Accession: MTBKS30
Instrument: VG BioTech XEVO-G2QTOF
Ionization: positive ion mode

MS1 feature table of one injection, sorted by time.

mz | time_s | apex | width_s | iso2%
171.992 | 138 | 4.8e2 | 1 | -
128.952 | 139 | 5.9e2 | 8 | -
289.086 | 139 | 5.7e2 | 1 | -
186.957 | 139 | 6.6e2 | 10 | -
413.192 | 139 | 5.9e2 | 1 | -
603.219 | 140 | 1.3e3 | 3 | -
130.051 | 140 | 1.2e3 | 1 | -
308.202 | 140 | 5.3e2 | 1 | -
270.092 | 140 | 8.0e2 | 1 | -
427.153 | 140 | 5.5e2 | 1 | -
169.977 | 140 | 4.9e2 | 1 | -
278.103 | 140 | 6.7e2 | 1 | -
277.606 | 140 | 5.7e2 | 1 | -
603.232 | 140 | 4.9e2 | 1 | -
250.097 | 140 | 4.8e2 | 1 | -
111.020 | 140 | 4.4e2 | 3 | -
141.959 | 140 | 8.3e2 | 11 | -
604.219 | 140 | 4.8e2 | 1 | -
307.095 | 140 | 9.2e2 | 1 | -
277.599 | 141 | 1.3e3 | 3 | -
285.597 | 141 | 9.1e2 | 3 | -
214.590 | 141 | 5.6e2 | 1 | -
270.094 | 141 | 1.3e3 | 4 | -
278.103 | 141 | 1.2e3 | 3 | -
247.091 | 141 | 6.5e2 | 4 | -
355.150 | 141 | 1.3e3 | 1 | -
286.098 | 141 | 4.4e2 | 3 | -
305.062 | 141 | 4.5e2 | 0 | -
250.095 | 141 | 4.5e2 | 1 | -
270.595 | 141 | 4.2e2 | 3 | -
241.092 | 142 | 1.0e3 | 2 | -
182.082 | 142 | 7.5e2 | 3 | -
355.154 | 142 | 1.1e3 | 1 | -
130.967 | 142 | 9.9e2 | 3 | -
182.985 | 142 | 6.2e2 | 2 | -
289.081 | 142 | 5.8e2 | 2 | -
227.103 | 142 | 1.1e3 | 2 | -
166.086 | 142 | 5.7e2 | 2 | -
355.144 | 142 | 7.4e2 | 1 | -
169.978 | 142 | 5.0e2 | 3 | -
305.059 | 143 | 4.6e2 | 1 | -
110.020 | 143 | 5.8e2 | 1 | -
279.605 | 143 | 8.3e2 | 2 | -
169.049 | 143 | 4.7e2 | 1 | -
158.118 | 143 | 4.4e2 | 2 | -
557.207 | 143 | 4.3e2 | 3 | -
279.134 | 144 | 1.1e3 | 2 | -
502.280 | 144 | 4.3e2 | 1 | -
308.199 | 144 | 8.7e2 | 1 | -
308.195 | 144 | 9.8e2 | 2 | -
556.224 | 144 | 6.1e2 | 1 | -
254.148 | 145 | 9.2e2 | 3 | -
266.124 | 145 | 5.5e2 | 2 | -
204.103 | 145 | 4.7e2 | 1 | -
89.108 | 145 | 6.3e2 | 2 | -
126.073 | 145 | 5.2e2 | 1 | -
554.186 | 145 | 5.1e2 | 3 | -
267.134 | 145 | 1.2e3 | 2 | -
141.957 | 145 | 6.6e2 | 1 | -
115.088 | 146 | 8.3e2 | 2 | -
204.103 | 146 | 5.8e2 | 1 | -
605.285 | 146 | 1.0e3 | 2 | 10
283.129 | 146 | 6.9e2 | 2 | -
221.127 | 146 | 1.1e3 | 2 | -
182.080 | 146 | 5.9e2 | 1 | -
265.119 | 146 | 1.3e3 | 4 | -
308.198 | 146 | 8.8e2 | 0 | -
221.130 | 147 | 1.1e3 | 2 | -
267.131 | 147 | 8.6e2 | 1 | -
606.284 | 147 | 4.5e2 | 1 | -
517.158 | 147 | 4.3e2 | 1 | -
308.194 | 147 | 7.5e2 | 1 | -
308.203 | 147 | 6.0e2 | 1 | -
265.112 | 147 | 4.4e2 | 1 | -
355.142 | 147 | 5.7e2 | 1 | -
517.152 | 147 | 5.1e2 | 1 | -
283.165 | 148 | 1.0e3 | 2 | -
308.198 | 148 | 6.0e2 | 2 | -
182.985 | 148 | 6.1e2 | 8 | -
186.956 | 148 | 5.7e2 | 3 | -
577.299 | 148 | 4.9e2 | 1 | -
283.169 | 148 | 7.5e2 | 1 | -
605.238 | 148 | 7.2e2 | 4 | -
130.052 | 149 | 4.3e2 | 1 | -
186.957 | 149 | 6.5e2 | 2 | -
178.053 | 149 | 5.2e2 | 2 | -
237.148 | 150 | 4.5e2 | 1 | -
605.227 | 150 | 4.3e2 | 1 | -
278.603 | 151 | 6.2e2 | 1 | -
293.160 | 151 | 6.5e2 | 2 | -
169.978 | 151 | 4.6e2 | 4 | -
128.952 | 151 | 5.9e2 | 6 | -
158.004 | 152 | 6.0e2 | 4 | -
293.166 | 152 | 5.3e2 | 1 | -
207.049 | 152 | 6.1e2 | 1 | -
130.050 | 153 | 5.8e2 | 3 | -
207.045 | 153 | 6.1e2 | 1 | -
113.964 | 153 | 4.4e2 | 5 | -
147.046 | 153 | 5.5e2 | 1 | -
141.959 | 153 | 6.9e2 | 4 | -
